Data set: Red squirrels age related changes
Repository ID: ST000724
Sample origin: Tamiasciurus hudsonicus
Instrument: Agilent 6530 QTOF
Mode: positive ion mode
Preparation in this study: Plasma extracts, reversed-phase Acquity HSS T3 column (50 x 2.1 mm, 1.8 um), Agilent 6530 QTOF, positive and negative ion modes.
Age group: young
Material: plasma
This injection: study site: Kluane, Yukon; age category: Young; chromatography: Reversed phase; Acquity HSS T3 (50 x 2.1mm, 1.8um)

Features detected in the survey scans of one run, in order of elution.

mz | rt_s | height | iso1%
599.487 | 1393 | 2.7e3 | -
834.584 | 1393 | 7.7e3 | 48
375.294 | 1393 | 2.8e3 | -
520.341 | 1393 | 2.8e3 | -
309.244 | 1394 | 7.2e3 | -
790.558 | 1394 | 6.7e3 | 47
810.543 | 1394 | 6.0e3 | -
627.398 | 1394 | 3.1e3 | 51
607.496 | 1394 | 1.1e4 | 55
840.574 | 1394 | 8.4e3 | 48
937.742 | 1394 | 7.8e3 | 56
929.746 | 1394 | 7.6e3 | -
380.230 | 1394 | 7.1e3 | -
421.256 | 1394 | 7.0e3 | 34
617.474 | 1394 | 5.9e3 | 34
856.570 | 1394 | 5.8e3 | -
444.255 | 1394 | 5.5e3 | -
434.213 | 1394 | 5.0e3 | -
399.257 | 1394 | 3.4e3 | -
895.727 | 1394 | 3.3e3 | -
411.245 | 1394 | 3.2e3 | -
820.578 | 1394 | 2.5e3 | 62
334.308 | 1394 | 2.4e3 | -
836.546 | 1395 | 9.1e3 | 63
182.630 | 1395 | 7.9e3 | 32
427.260 | 1395 | 5.8e3 | 28
366.227 | 1395 | 5.5e3 | -
439.279 | 1395 | 5.1e3 | -
467.207 | 1395 | 4.9e3 | 31
329.243 | 1395 | 4.2e3 | -
915.707 | 1395 | 3.5e3 | -
597.441 | 1395 | 3.1e3 | -
971.774 | 1395 | 3.1e3 | 80
629.459 | 1395 | 3.0e3 | 46
953.731 | 1395 | 2.9e3 | 71
353.302 | 1395 | 2.9e3 | -
905.728 | 1395 | 2.8e3 | -
477.363 | 1395 | 2.7e3 | -
391.213 | 1395 | 2.3e3 | -
796.549 | 1395 | 6.0e3 | 58
862.571 | 1395 | 2.3e3 | -
814.559 | 1396 | 8.3e3 | 51
583.366 | 1396 | 8.1e3 | 39
495.308 | 1396 | 6.4e3 | -
363.292 | 1396 | 2.8e3 | -
756.547 | 1396 | 2.3e3 | -
569.385 | 1396 | 1.3e4 | 36
774.568 | 1396 | 7.9e3 | 51
567.376 | 1396 | 6.4e3 | -
910.732 | 1397 | 4.5e3 | -
144.969 | 1397 | 2.7e3 | -
422.297 | 1398 | 3.6e3 | -
433.267 | 1398 | 6.8e3 | -
383.398 | 1398 | 4.6e3 | -
538.392 | 1398 | 3.4e3 | 51
611.429 | 1399 | 1.0e4 | 45
602.419 | 1399 | 7.3e3 | -
188.647 | 1399 | 4.9e3 | -
349.243 | 1399 | 4.5e3 | -
603.401 | 1399 | 4.0e3 | -
309.692 | 1399 | 3.6e3 | -
926.755 | 1399 | 3.3e3 | -
647.503 | 1399 | 2.6e3 | -
630.368 | 1400 | 9.2e3 | -
553.405 | 1400 | 6.7e3 | 35
401.342 | 1400 | 6.1e3 | -
900.795 | 1400 | 4.6e3 | -
820.587 | 1400 | 2.6e3 | -
957.759 | 1400 | 2.6e3 | -
407.325 | 1400 | 2.3e3 | -
553.410 | 1400 | 6.4e3 | 37
527.342 | 1400 | 3.9e3 | -
925.743 | 1400 | 2.7e3 | -
886.779 | 1400 | 2.6e3 | -
924.785 | 1400 | 2.5e3 | -
345.275 | 1401 | 4.4e3 | -
800.577 | 1401 | 4.2e3 | 64
362.312 | 1401 | 3.0e3 | -
891.702 | 1401 | 2.6e3 | 64
531.316 | 1401 | 2.3e3 | -
367.263 | 1401 | 1.4e4 | 25
345.279 | 1401 | 5.0e3 | -
709.573 | 1401 | 3.7e3 | 55
898.776 | 1401 | 2.9e3 | -
606.451 | 1402 | 1.4e4 | 39
688.562 | 1402 | 4.7e3 | -
589.447 | 1402 | 3.5e3 | 49
613.444 | 1402 | 1.3e4 | 46
180.117 | 1402 | 1.1e4 | 32
143.030 | 1402 | 4.1e3 | -
608.471 | 1402 | 2.3e3 | -
642.424 | 1403 | 3.0e3 | -
427.766 | 1403 | 2.8e3 | -
664.442 | 1403 | 2.6e3 | 40
620.912 | 1403 | 2.8e3 | -
432.357 | 1403 | 2.7e3 | -
315.243 | 1403 | 2.3e3 | -
454.339 | 1404 | 1.2e4 | -
290.238 | 1404 | 8.9e3 | 36
155.112 | 1404 | 8.7e3 | -
